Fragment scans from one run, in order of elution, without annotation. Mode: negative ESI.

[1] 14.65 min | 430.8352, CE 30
- +++, 30-100%: 412.825

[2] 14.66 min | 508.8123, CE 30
- +++, 30-100%: 490.802 508.812
- ++, 5-30%: 412.824
- +, 0-5%: 472.791

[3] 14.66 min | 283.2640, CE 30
- +++, 30-100%: 283.264
- +, 0-5%: 201.025

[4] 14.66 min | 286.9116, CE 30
- +++, 30-100%: 232.924

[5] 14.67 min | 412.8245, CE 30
- +++, 30-100%: 412.825
- +, 0-5%: 82.953 370.868

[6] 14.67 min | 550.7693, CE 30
- +++, 30-100%: 532.758 550.769
- ++, 5-30%: 274.881
- +, 0-5%: 85.879 132.013 162.023 191.048 209.961 378.853 508.811

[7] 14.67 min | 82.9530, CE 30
- +++, 30-100%: 82.953
- +, 0-5%: 66.958

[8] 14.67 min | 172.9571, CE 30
- +++, 30-100%: 154.947
- ++, 5-30%: 172.957

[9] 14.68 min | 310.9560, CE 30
- +++, 30-100%: 274.881 292.891
- +, 0-5%: 232.924

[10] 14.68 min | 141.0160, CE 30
- +++, 30-100%: 59.013
- ++, 5-30%: 54.435 64.243 66.950 77.509 87.007

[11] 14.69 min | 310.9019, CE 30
- +++, 30-100%: 274.881 292.891
- +, 0-5%: 232.924

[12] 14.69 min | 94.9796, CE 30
- +++, 30-100%: 76.969
- ++, 5-30%: 94.980

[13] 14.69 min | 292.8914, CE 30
- +++, 30-100%: 274.881
- ++, 5-30%: 232.924 292.892

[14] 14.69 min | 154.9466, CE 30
- +++, 30-100%: 59.013 154.947
- +, 0-5%: 136.936

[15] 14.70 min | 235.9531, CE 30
- +++, 30-100%: 61.987
- ++, 5-30%: 217.909

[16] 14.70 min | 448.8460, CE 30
- +++, 30-100%: 412.825

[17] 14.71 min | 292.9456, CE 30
- +++, 30-100%: 274.881
- ++, 5-30%: 232.924

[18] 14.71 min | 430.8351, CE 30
- +++, 30-100%: 412.825

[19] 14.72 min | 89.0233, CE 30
- +++, 30-100%: 89.023
- +, 0-5%: 71.013 75.090 87.008

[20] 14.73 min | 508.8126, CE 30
- +++, 30-100%: 490.802 508.813
- ++, 5-30%: 412.824
- +, 0-5%: 227.102

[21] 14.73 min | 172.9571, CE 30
- +++, 30-100%: 154.946
- ++, 5-30%: 172.957

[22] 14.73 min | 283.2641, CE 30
- +++, 30-100%: 283.264
- +, 0-5%: 201.025

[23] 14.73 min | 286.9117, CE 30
- +++, 30-100%: 232.924

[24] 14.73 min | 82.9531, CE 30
- +++, 30-100%: 82.953
- +, 0-5%: 66.958

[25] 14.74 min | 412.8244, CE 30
- +++, 30-100%: 412.825
- +, 0-5%: 82.953

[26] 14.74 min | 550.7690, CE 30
- +++, 30-100%: 532.758 550.769
- ++, 5-30%: 274.881
- +, 0-5%: 218.746 225.143 243.263 415.824 508.812

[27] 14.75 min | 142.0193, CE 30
- +++, 30-100%: 59.013 60.016
- ++, 5-30%: 63.037 67.026 85.045 90.080 110.935 115.844 118.965 128.894

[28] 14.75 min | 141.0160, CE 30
- +++, 30-100%: 59.013
- ++, 5-30%: 50.444 60.689 75.600 79.898 84.464 125.276 127.889

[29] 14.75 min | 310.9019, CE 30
- +++, 30-100%: 274.881 292.892
- +, 0-5%: 232.924

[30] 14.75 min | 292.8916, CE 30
- +++, 30-100%: 274.881
- ++, 5-30%: 232.924 292.891

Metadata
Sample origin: Mus musculus
Acquired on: Thermo Q Exactive HF-X Orbitrap
Extract: acetonitrile/methanol/water 4/4/2
Method: HILIC negative mode
Genotype: wild type
Material: Liver
Treatment: fed (control)
This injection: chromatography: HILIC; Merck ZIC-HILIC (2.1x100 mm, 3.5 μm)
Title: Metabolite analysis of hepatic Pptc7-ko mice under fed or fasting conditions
